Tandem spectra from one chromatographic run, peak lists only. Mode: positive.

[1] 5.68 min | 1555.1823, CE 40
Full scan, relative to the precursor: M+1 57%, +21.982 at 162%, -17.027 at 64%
#Peak m/z|relative abundance
125.0002|214
184.0736|1000
185.0771|71
760.5868|57
761.5896|63
786.6009|23
787.6066|20
794.6079|76
795.6111|84
1555.1915|107

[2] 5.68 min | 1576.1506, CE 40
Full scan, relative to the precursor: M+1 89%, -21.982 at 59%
#Peak m/z|relative abundance
125.0002|200
184.0736|1000
185.0769|27
760.5861|32
786.6018|323
787.6042|28

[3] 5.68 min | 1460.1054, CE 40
#Peak m/z|relative abundance
125.0002|199
184.0736|1000
760.5858|363

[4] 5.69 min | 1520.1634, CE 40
#Peak m/z|relative abundance
125.0001|206
184.0735|1000
760.5856|344
1520.1646|165

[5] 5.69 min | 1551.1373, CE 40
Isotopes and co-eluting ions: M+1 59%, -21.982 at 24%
#Peak m/z|relative abundance
125.0001|201
184.0736|1000
185.0769|82
760.5859|192
761.5894|195

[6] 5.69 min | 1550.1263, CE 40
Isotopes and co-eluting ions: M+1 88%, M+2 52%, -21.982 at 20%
#Peak m/z|relative abundance
125.0001|217
184.0735|1000
185.0768|68
186.0778|31
760.5856|292
761.5882|30
762.5925|26
788.6083|28
789.6107|20

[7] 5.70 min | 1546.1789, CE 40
#Peak m/z|relative abundance
125.0002|183
184.0736|1000
760.5858|185
786.6017|190
1546.1810|183

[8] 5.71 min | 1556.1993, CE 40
#Peak m/z|relative abundance
125.0001|219
184.0735|1000
185.0769|70
770.6066|106
771.6100|112
786.6019|61
787.6044|63

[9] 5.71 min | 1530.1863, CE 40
#Peak m/z|relative abundance
125.0002|217
184.0736|1000
185.0770|77
744.5914|64
745.5946|61
760.5865|23
761.5899|23
770.6067|42
771.6099|44
786.6021|42
787.6047|50

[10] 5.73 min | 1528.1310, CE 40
#Peak m/z|relative abundance
125.0002|208
184.0736|1000
760.5866|36
786.6018|340

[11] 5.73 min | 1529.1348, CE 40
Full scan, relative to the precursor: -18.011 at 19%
#Peak m/z|relative abundance
125.0002|209
184.0736|1000
185.0770|65
760.5859|22
786.6018|161
787.6049|176

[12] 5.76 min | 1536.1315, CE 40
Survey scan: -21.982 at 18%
#Peak m/z|relative abundance
125.0001|205
184.0735|1000
185.0768|24
786.6016|259
787.6045|24

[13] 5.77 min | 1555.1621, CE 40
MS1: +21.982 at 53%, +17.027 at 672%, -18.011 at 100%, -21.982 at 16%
#Peak m/z|relative abundance
125.0001|207
184.0735|1000
185.0768|60
768.5908|39
769.5945|40
786.6016|138
787.6046|138

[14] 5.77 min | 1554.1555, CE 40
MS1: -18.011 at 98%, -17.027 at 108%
#Peak m/z|relative abundance
125.0001|211
184.0735|1000
768.5909|79
786.6014|271

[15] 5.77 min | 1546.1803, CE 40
#Peak m/z|relative abundance
125.0001|210
184.0735|1000
185.0768|65
760.5859|103
761.5894|103
786.6015|100
787.6046|105

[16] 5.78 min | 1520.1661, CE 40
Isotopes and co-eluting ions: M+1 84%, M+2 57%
#Peak m/z|relative abundance
125.0001|203
184.0735|1000
185.0768|21
760.5856|260
770.6043|25
1520.1681|152

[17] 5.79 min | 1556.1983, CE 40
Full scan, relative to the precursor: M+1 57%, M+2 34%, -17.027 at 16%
#Peak m/z|relative abundance
125.0001|220
184.0735|1000
185.0768|54
769.5945|21
770.6053|105
786.6016|80
787.6045|61
788.6077|33
796.6210|27
1556.1987|99

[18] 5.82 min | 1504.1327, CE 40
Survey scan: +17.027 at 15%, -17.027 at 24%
#Peak m/z|relative abundance
125.0001|221
184.0735|1000
185.0768|68
786.6016|166
787.6048|183

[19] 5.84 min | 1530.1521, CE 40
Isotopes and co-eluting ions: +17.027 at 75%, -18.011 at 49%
#Peak m/z|relative abundance
125.0001|203
184.0735|1000
718.5751|46
786.6015|59
812.6169|253

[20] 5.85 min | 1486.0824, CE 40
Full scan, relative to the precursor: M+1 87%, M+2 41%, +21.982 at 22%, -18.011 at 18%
#Peak m/z|relative abundance
105.0704|47
107.0860|27
109.1017|68
117.0704|20
119.0859|40
121.1016|39
123.1172|23
125.0001|181
133.1014|28
135.1170|28
184.0735|904
341.3052|114
577.5197|798
627.5354|1000
718.5740|199
760.5864|26
768.5772|86
786.6017|34

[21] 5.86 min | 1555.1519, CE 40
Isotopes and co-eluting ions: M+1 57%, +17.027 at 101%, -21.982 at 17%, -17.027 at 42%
#Peak m/z|relative abundance
125.0001|207
184.0735|1000
185.0767|60
786.6013|203
787.6044|206

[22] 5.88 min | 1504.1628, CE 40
#Peak m/z|relative abundance
104.1076|21
125.0001|201
184.0735|1000
718.5751|97
760.5862|22
786.6014|237
1504.1702|85

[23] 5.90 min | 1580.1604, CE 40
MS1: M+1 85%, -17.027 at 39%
#Peak m/z|relative abundance
125.0002|193
184.0735|1000
812.6172|320

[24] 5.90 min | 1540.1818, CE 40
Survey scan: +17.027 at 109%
#Peak m/z|relative abundance
125.0001|210
184.0735|1000
185.0768|57
628.5389|46
629.5419|48
630.5449|29
744.5916|25
770.6064|137
771.6100|84
772.6121|45
796.6219|74

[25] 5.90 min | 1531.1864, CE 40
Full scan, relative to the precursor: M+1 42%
#Peak m/z|relative abundance
125.0001|222
184.0734|1000
185.0767|67
744.5906|46
745.5941|42
786.6012|92
787.6041|98
812.6161|22
813.6208|28
1531.1884|114

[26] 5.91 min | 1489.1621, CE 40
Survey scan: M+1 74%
#Peak m/z|relative abundance
125.0000|210
184.0733|1000
185.0766|68
603.5350|103
604.5382|94
720.5898|45
721.5933|39
744.5900|120
745.5931|121
770.6053|21
771.6091|20
1489.1785|65

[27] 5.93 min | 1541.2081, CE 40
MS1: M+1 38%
#Peak m/z|relative abundance
125.0001|215
184.0735|1000
185.0768|75
744.5907|34
745.5951|32
770.6066|37
771.6100|44
796.6218|85
797.6260|95
1541.2109|88

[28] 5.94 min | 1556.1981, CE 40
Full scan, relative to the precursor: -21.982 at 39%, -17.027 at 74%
#Peak m/z|relative abundance
125.0001|211
184.0735|1000
744.5911|83
786.6017|21
812.6173|176
1556.2021|86

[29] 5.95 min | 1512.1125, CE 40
#Peak m/z|relative abundance
105.0704|23
109.1017|31
121.1015|26
125.0001|186
184.0735|1000
341.3051|51
603.5352|471
627.5353|500
744.5903|357
768.5566|24

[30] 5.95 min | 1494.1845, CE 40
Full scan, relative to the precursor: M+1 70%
#Peak m/z|relative abundance
104.1076|24
125.0001|205
184.0735|1000
185.0769|40
627.5357|23
720.5909|154
747.6089|22
774.6014|91
1494.1901|138

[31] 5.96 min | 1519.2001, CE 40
#Peak m/z|relative abundance
125.0001|226
184.0735|1000
185.0769|50
385.2737|23
603.5358|35
720.5908|51
744.5905|38
746.6054|81
774.6008|56
775.6047|36
776.6078|24
800.6178|30

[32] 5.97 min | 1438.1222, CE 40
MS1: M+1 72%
#Peak m/z|relative abundance
125.0002|192
184.0736|1000
720.5912|360

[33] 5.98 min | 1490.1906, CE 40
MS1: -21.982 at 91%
#Peak m/z|relative abundance
104.1075|26
125.0001|197
184.0734|1000
720.5911|66
744.5910|50
746.6061|168
770.6057|35
1490.1902|83

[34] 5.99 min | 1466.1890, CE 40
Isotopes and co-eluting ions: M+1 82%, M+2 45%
#Peak m/z|relative abundance
104.1075|27
125.0000|195
184.0733|1000
720.5903|153
746.6060|149
1466.1888|130

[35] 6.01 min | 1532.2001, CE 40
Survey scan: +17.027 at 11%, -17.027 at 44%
#Peak m/z|relative abundance
125.0001|204
184.0735|1000
720.5912|48
746.6064|147
786.6016|88
812.6171|30
1532.2004|129

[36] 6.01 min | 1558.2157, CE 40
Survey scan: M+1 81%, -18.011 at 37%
#Peak m/z|relative abundance
125.0001|205
184.0735|1000
746.6064|196
812.6169|116
1558.2161|147

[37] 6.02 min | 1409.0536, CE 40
#Peak m/z|relative abundance
98.9848|42
104.1075|22
125.0001|203
184.0736|1000
746.6068|287

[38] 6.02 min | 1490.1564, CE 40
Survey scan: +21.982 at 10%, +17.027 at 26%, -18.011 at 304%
#Peak m/z|relative abundance
104.1075|22
125.0001|207
184.0734|1000
744.5915|34
746.6064|270

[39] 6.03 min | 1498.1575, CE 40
#Peak m/z|relative abundance
104.1075|20
125.0001|202
184.0735|1000
746.6067|252
772.6215|81

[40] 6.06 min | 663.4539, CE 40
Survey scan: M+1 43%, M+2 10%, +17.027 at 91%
#Peak m/z|relative abundance
57.0708|580
91.0550|65
147.1170|71
153.0701|32
233.0366|45
251.0473|170
301.7849|26
307.1103|25
327.0785|1000
383.1415|662
439.2041|727
495.2671|569
551.3298|676
607.3926|578
663.4556|131

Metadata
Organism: Homo sapiens
Mass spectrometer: Thermo Q Exactive HF hybrid Orbitrap
Study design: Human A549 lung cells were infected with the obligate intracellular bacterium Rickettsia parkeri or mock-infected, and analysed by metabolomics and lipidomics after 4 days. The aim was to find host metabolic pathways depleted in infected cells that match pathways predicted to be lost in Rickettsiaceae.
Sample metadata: treatment: mock infection (DMEM only); time: 4 days; material: A549 cells; strain: A549
Dataset: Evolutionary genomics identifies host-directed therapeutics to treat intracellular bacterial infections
